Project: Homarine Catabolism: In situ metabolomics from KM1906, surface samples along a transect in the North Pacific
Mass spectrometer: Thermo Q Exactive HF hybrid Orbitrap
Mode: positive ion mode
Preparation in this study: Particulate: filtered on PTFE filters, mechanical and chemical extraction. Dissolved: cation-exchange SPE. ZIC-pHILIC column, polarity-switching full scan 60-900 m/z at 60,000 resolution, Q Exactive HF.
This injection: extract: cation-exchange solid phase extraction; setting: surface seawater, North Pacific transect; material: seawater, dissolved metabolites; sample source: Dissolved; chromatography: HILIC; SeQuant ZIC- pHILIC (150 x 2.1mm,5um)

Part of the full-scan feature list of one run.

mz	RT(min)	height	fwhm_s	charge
324.167	1.88	3.7e4	6	-
101.071	1.88	3.5e4	22	-
273.254	1.88	3.1e4	6	-
93.045	1.88	3.1e4	109	-
112.051	1.88	3.0e4	12	-
396.916	1.88	2.9e4	11	-
339.088	1.88	2.4e4	6	-
302.185	1.90	4.9e4	8	-
159.113	1.90	4.8e4	6	-
155.118	1.90	3.3e4	9	-
157.170	1.90	2.7e4	17	-
238.180	1.90	2.6e4	16	-
242.223	1.90	2.6e4	8	-
198.149	1.91	1.1e5	18	-
278.081	1.91	6.1e4	13	-
345.169	1.91	6.1e4	8	-
82.053	1.91	3.8e4	123	-
264.102	1.91	3.7e4	10	-
708.512	1.91	3.6e4	20	-
318.028	1.91	3.4e4	13	-
196.133	1.91	3.3e4	22	-
327.201	1.91	3.1e4	5	-
83.050	1.91	2.3e4	13	-
152.107	1.93	1.0e5	13	-
156.081	1.93	1.0e5	9	-
133.086	1.93	9.8e4	6	-
144.081	1.93	8.8e4	10	-
141.113	1.93	8.0e4	10	-
121.029	1.93	7.3e4	7	-
150.113	1.93	4.4e4	5	-
135.117	1.93	4.3e4	25	-
213.055	1.93	3.7e4	9	-
324.217	1.93	3.4e4	28	-
224.090	1.93	3.3e4	6	-
199.087	1.93	2.9e4	10	-
536.166	1.93	2.9e4	11	-
346.174	1.93	2.6e4	5	-
267.180	1.93	2.5e4	5	-
256.059	1.93	2.1e4	5	-
116.071	1.94	8.9e4	9	-
168.066	1.94	7.3e4	7	-
284.140	1.94	4.2e4	13	-
124.112	1.94	3.4e4	15	-
265.155	1.94	2.8e4	6	-
256.145	1.94	2.2e4	5	-
182.060	1.96	9.8e4	14	-
283.175	1.96	8.1e4	8	-
256.072	1.96	3.7e4	12	-
384.359	1.96	3.5e4	22	-
248.222	1.96	3.5e4	13	-
128.071	1.96	3.0e4	18	-
184.076	1.96	2.8e4	6	-
399.109	1.96	2.3e4	11	-
196.155	1.97	8.2e4	6	-
251.139	1.97	4.1e4	8	-
192.066	1.97	3.9e4	4	-
224.186	1.97	3.2e4	7	-
134.060	1.97	2.6e4	5	-
191.164	1.97	2.4e4	14	-
206.081	1.99	5.9e4	6	-
138.113	1.99	5.7e4	5	-
225.110	1.99	5.4e4	8	-
279.134	1.99	5.0e4	8	-
192.160	1.99	3.9e4	6	-
131.086	1.99	3.1e4	11	-
112.087	1.99	2.9e4	7	-
315.301	1.99	2.7e4	4	-
209.138	1.99	2.6e4	4	-
260.186	1.99	2.5e4	10	-
91.051	1.99	2.4e4	8	-
148.076	2.01	1.0e5	10	-
220.155	2.01	9.4e4	9	-
85.065	2.01	9.1e4	9	-
292.212	2.01	4.8e4	8	-
150.085	2.01	3.0e4	12	-
140.107	2.02	9.8e4	30	-
193.060	2.02	7.7e4	6	-
174.091	2.02	4.3e4	18	-
212.033	2.02	3.4e4	5	-
107.061	2.02	2.0e4	6	-
171.092	2.04	7.1e4	13	-
111.044	2.04	6.6e4	6	-
153.102	2.04	4.9e4	23	-
312.041	2.04	3.1e4	13	-
178.086	2.04	3.0e4	25	-
226.086	2.04	2.4e4	7	-
343.296	2.05	5.5e4	27	-
242.081	2.05	3.7e4	8	-
84.058	2.05	3.3e4	8	-
276.217	2.05	3.0e4	16	-
169.134	2.07	2.9e4	8	-
288.113	2.07	2.6e4	6	-
246.207	2.08	1.1e5	12	-
117.103	2.08	1.0e5	7	-
244.986	2.08	9.3e4	10	-
490.058	2.08	5.6e4	7	-
296.141	2.08	5.4e4	13	-
189.114	2.08	5.4e4	70	-
513.134	2.08	4.9e4	7	-
155.070	2.08	4.9e4	10	-
157.083	2.08	4.5e4	4	-
359.209	2.08	4.2e4	7	-
257.153	2.08	4.1e4	21	-
466.982	2.08	3.7e4	8	-
329.280	2.08	3.4e4	17	-
201.074	2.08	3.3e4	5	-
214.180	2.08	3.1e4	4	-
158.071	2.10	7.6e4	7	-
301.097	2.10	5.4e4	14	-
250.070	2.10	3.8e4	13	-
280.097	2.10	2.8e4	13	-
66.035	2.10	2.5e4	7	-
115.089	2.11	1.1e5	6	-
520.356	2.11	9.5e4	7	1
182.139	2.11	7.4e4	5	-
435.089	2.11	7.0e4	4	-
452.116	2.11	7.0e4	5	-
72.045	2.11	3.9e4	5	-
160.133	2.11	3.6e4	32	-
312.229	2.11	3.5e4	18	-
364.072	2.11	3.3e4	4	-
227.326	2.11	2.9e4	8	-
208.016	2.11	2.5e4	4	-
126.075	2.11	2.5e4	10	-
139.087	2.13	1.1e5	14	-
230.175	2.13	8.0e4	7	-
275.233	2.13	5.1e4	5	-
84.081	2.13	3.0e4	18	-
150.027	2.13	2.5e4	6	-
248.164	2.13	2.5e4	7	-
239.128	2.13	2.3e4	7	-
127.112	2.13	2.1e4	4	-
161.079	2.14	8.8e4	14	-
240.181	2.14	5.5e4	7	-
143.118	2.16	8.9e4	7	-
286.012	2.16	7.2e4	10	-
236.038	2.18	4.8e4	7	-
167.118	2.18	3.4e4	5	-
134.090	2.18	2.6e4	6	-
162.055	2.19	9.9e4	8	-
180.029	2.19	3.7e4	4	-
136.100	2.19	3.6e4	5	-
112.087	2.19	2.4e4	5	-
234.170	2.21	9.3e4	8	-
133.076	2.21	9.1e4	7	-
195.113	2.22	8.1e4	10	-
273.102	2.22	7.3e4	10	-
237.102	2.22	7.0e4	12	-
230.970	2.22	6.7e4	6	-
175.087	2.22	6.1e4	11	-
198.113	2.22	5.9e4	11	-
271.996	2.22	5.3e4	6	-
129.102	2.22	4.6e4	18	-
252.066	2.22	3.2e4	8	-
185.071	2.24	1.1e5	6	-
238.050	2.24	1.0e5	6	-
166.098	2.24	1.0e5	131	-
256.072	2.24	8.4e4	9	-
169.097	2.24	8.3e4	6	-
199.087	2.24	6.6e4	8	-
169.102	2.24	6.3e4	4	-
140.071	2.24	5.9e4	7	-
265.097	2.24	5.7e4	12	-
279.076	2.24	5.3e4	6	-
182.072	2.24	4.8e4	12	-
238.098	2.24	3.8e4	12	-
228.076	2.24	3.4e4	7	-
230.081	2.25	1.1e5	5	-
241.155	2.25	1.1e5	37	-
257.056	2.25	1.0e5	5	-
184.087	2.25	1.0e5	6	-
176.071	2.25	9.5e4	7	-
133.086	2.25	9.4e4	6	-
317.092	2.25	9.3e4	5	-
261.122	2.25	9.3e4	6	-
229.061	2.25	9.2e4	7	-
264.077	2.25	9.2e4	5	-
136.039	2.25	9.1e4	17	-
181.097	2.25	8.8e4	6	-
211.144	2.25	8.6e4	5	-
205.061	2.25	8.3e4	10	-
293.092	2.25	8.2e4	5	-
252.077	2.25	8.2e4	4	-
292.061	2.25	8.1e4	8	-
184.097	2.25	8.0e4	5	-
254.045	2.25	7.7e4	6	-
256.166	2.25	7.6e4	6	-
231.077	2.25	7.3e4	6	-
281.056	2.25	7.2e4	6	-
155.082	2.25	7.2e4	5	-
196.097	2.25	7.1e4	4	-
253.061	2.25	7.1e4	6	-
232.155	2.25	6.9e4	4	-
212.070	2.25	6.9e4	4	-
127.087	2.25	6.9e4	5	-
82.066	2.25	6.8e4	6	-
238.061	2.25	6.7e4	6	-
309.087	2.25	6.6e4	4	-
183.113	2.25	6.4e4	16	-
204.123	2.25	6.1e4	5	-
237.124	2.25	6.0e4	5	-
192.102	2.25	5.9e4	6	-
283.071	2.25	5.8e4	6	-
192.066	2.25	5.8e4	6	-
253.097	2.25	5.8e4	8	-
292.071	2.25	5.5e4	6	-
204.077	2.25	5.4e4	6	-
290.092	2.25	5.1e4	6	-
208.127	2.25	5.1e4	421	-
109.076	2.25	4.9e4	11	-
210.113	2.25	4.9e4	6	-
264.181	2.25	4.8e4	9	-
228.123	2.25	4.7e4	8	-
319.071	2.25	4.6e4	4	-
233.056	2.25	4.4e4	7	-
289.097	2.25	4.3e4	6	-
195.088	2.25	4.2e4	10	-
138.066	2.25	4.1e4	101	-
139.050	2.25	3.9e4	9	-
282.076	2.25	3.7e4	8	-
217.097	2.25	3.7e4	5	-
141.114	2.27	9.8e4	130	-
248.164	2.27	9.7e4	6	-
154.086	2.27	9.0e4	6	-
230.248	2.27	7.5e4	19	-
219.090	2.27	7.4e4	4	-
211.108	2.27	6.8e4	5	-
256.060	2.27	5.7e4	12	-
125.082	2.27	4.6e4	6	-
307.071	2.27	4.6e4	5	-
167.045	2.27	4.5e4	5	-
127.075	2.27	4.5e4	11	-
203.045	2.27	3.7e4	12	-
166.050	2.28	8.0e4	7	-
139.018	2.28	5.5e4	25	-
173.129	2.30	3.6e4	18	-
199.078	2.30	3.1e4	15	-
315.301	2.31	7.8e4	13	-
143.044	2.31	6.1e4	12	-
212.033	2.31	3.3e4	28	-
243.055	2.31	3.1e4	50	-
200.082	2.31	3.1e4	29	-
69.045	2.31	2.6e4	7	-
99.092	2.33	4.2e4	45	-
146.048	2.33	3.1e4	7	-
193.095	2.33	2.4e4	16	-
332.186	2.34	2.0e4	12	-
111.056	2.36	1.0e5	29	-
244.264	2.36	2.4e4	7	-
168.946	2.36	2.1e4	11	-
278.903	2.37	3.9e4	29	-
62.982	2.39	8.8e4	33	-
91.051	2.39	3.8e4	53	-
71.050	2.39	2.0e4	10	-
234.134	2.39	1.9e4	6	-
101.061	2.40	6.8e4	5	-
218.936	2.40	2.8e4	25	-
195.113	2.40	2.2e4	6	-
360.248	2.42	7.7e4	31	-
174.078	2.42	7.5e4	18	-
173.075	2.42	4.3e4	16	-
113.060	2.42	2.1e4	8	-
356.881	2.42	2.0e4	11	-
157.086	2.42	1.9e4	8	-
223.957	2.44	1.1e5	7	-
315.191	2.44	8.9e4	36	-
174.072	2.44	7.7e4	18	-
124.040	2.44	6.0e4	11	-
128.071	2.44	4.9e4	23	-
158.137	2.44	3.0e4	30	-
281.056	2.44	2.1e4	9	-
151.069	2.44	2.0e4	6	-
356.280	2.44	1.8e4	18	-
101.062	2.45	1.1e5	8	-
193.102	2.45	3.0e4	30	-
123.117	2.45	2.3e4	40	-
208.935	2.45	2.2e4	21	-
210.066	2.45	2.1e4	6	-
145.097	2.45	1.7e4	17	-
192.096	2.47	8.2e4	33	-
148.053	2.47	6.2e4	28	-
121.040	2.47	4.9e4	25	-
236.113	2.47	4.4e4	33	-
250.051	2.47	3.4e4	25	-
134.071	2.47	3.0e4	29	-
150.066	2.47	2.9e4	35	-
272.981	2.47	2.5e4	13	-
158.081	2.48	6.7e4	26	-
202.975	2.48	4.1e4	17	-
72.045	2.48	3.5e4	20	-
100.058	2.48	2.2e4	6	-
355.935	2.48	2.2e4	14	-
188.082	2.48	2.1e4	11	-
66.035	2.50	2.9e4	12	-
185.173	2.51	1.8e4	8	-
244.002	2.51	1.7e4	6	-
235.081	2.53	3.5e4	12	-
184.061	2.53	3.0e4	25	-
184.082	2.53	2.5e4	17	-
117.103	2.53	2.2e4	17	-
104.107	2.53	2.2e4	15	-
338.056	2.53	2.0e4	37	-
140.062	2.53	1.7e4	22	-
353.936	2.54	5.2e4	26	-
384.359	2.54	3.2e4	16	-
188.054	2.54	3.1e4	33	-
196.170	2.54	2.3e4	6	-
136.103	2.54	2.1e4	15	-
101.108	2.54	2.0e4	7	-
85.051	2.56	4.7e4	6	-
106.066	2.56	3.1e4	33	-
187.126	2.56	3.1e4	52	-
110.072	2.56	3.0e4	33	-
219.048	2.56	2.4e4	17	-
134.097	2.56	2.2e4	17	-
116.127	2.57	4.5e4	66	-
96.056	2.57	4.4e4	21	-
313.178	2.57	4.2e4	26	-
178.123	2.57	3.4e4	46	-
183.149	2.57	3.2e4	27	-
137.057	2.57	3.1e4	9	-
144.928	2.57	3.1e4	33	-
111.067	2.57	2.8e4	25	-
288.290	2.57	2.8e4	41	-
253.061	2.57	2.8e4	98	-
84.081	2.57	2.8e4	44	-
213.160	2.57	2.5e4	15	-
135.055	2.59	7.6e4	21	-
162.033	2.59	7.4e4	12	-
87.056	2.59	3.7e4	19	-
198.185	2.59	3.3e4	40	-
186.185	2.59	2.9e4	12	-
256.059	2.59	2.4e4	21	-
156.087	2.59	2.4e4	12	-
144.081	2.59	2.3e4	29	-
165.066	2.59	2.2e4	6	-
183.102	2.59	2.1e4	17	-
150.059	2.59	2.0e4	21	-
198.128	2.59	1.9e4	13	-
141.091	2.59	1.8e4	17	-
388.212	2.59	1.8e4	13	-
227.201	2.59	1.5e4	6	-
174.066	2.60	6.8e4	18	-
139.087	2.60	1.6e4	15	-
163.039	2.62	5.9e4	15	-
84.056	2.62	5.8e4	21	-
358.235	2.62	2.5e4	69	-
680.481	2.62	2.4e4	14	-
84.045	2.62	2.2e4	17	-
213.093	2.62	1.8e4	6	-
191.053	2.64	5.6e4	56	-
105.045	2.64	3.8e4	15	-
324.217	2.64	2.0e4	20	-
148.112	2.65	3.0e4	216	-
179.064	2.65	2.4e4	25	-
136.112	2.65	2.1e4	19	-
194.080	2.65	1.5e4	11	-
124.097	2.67	4.9e4	19	-
172.039	2.67	2.7e4	39	-
113.060	2.67	2.5e4	14	-
227.316	2.67	2.4e4	26	-
231.159	2.67	2.2e4	6	-
150.027	2.67	2.1e4	56	-
312.229	2.67	1.7e4	6	-
230.065	2.67	1.6e4	9	-
101.062	2.68	4.4e4	10	-
159.030	2.68	2.7e4	33	-
156.991	2.68	2.4e4	30	-
99.049	2.68	2.3e4	22	-
71.069	2.68	2.2e4	10	-
139.058	2.70	8.5e4	58	-
149.117	2.70	2.4e4	31	-
242.045	2.70	1.6e4	5	-
100.040	2.70	1.6e4	10	-
177.115	2.71	3.1e4	41	-
97.042	2.73	6.8e4	21	-
140.071	2.73	4.2e4	28	-
105.034	2.73	2.2e4	21	-
100.058	2.74	2.6e4	18	-
117.111	2.74	2.4e4	26	-
100.052	2.74	2.2e4	11	-
158.097	2.74	2.0e4	23	-
428.275	2.74	1.9e4	7	-
360.180	2.74	1.8e4	9	-
222.149	2.74	1.6e4	6	-
107.071	2.76	6.1e4	25	-
101.055	2.76	3.9e4	19	-
316.942	2.76	3.2e4	31	-
73.065	2.76	2.8e4	42	-
233.186	2.76	2.2e4	23	-
225.936	2.76	1.9e4	6	-
221.105	2.77	7.7e4	60	-
73.085	2.77	3.3e4	92	-
264.077	2.77	2.1e4	76	-
213.077	2.77	2.0e4	21	-
292.061	2.77	2.0e4	11	-
355.934	2.77	1.9e4	6	-
155.082	2.77	1.8e4	4	-
230.045	2.77	1.8e4	13	-
228.076	2.77	1.8e4	30	-
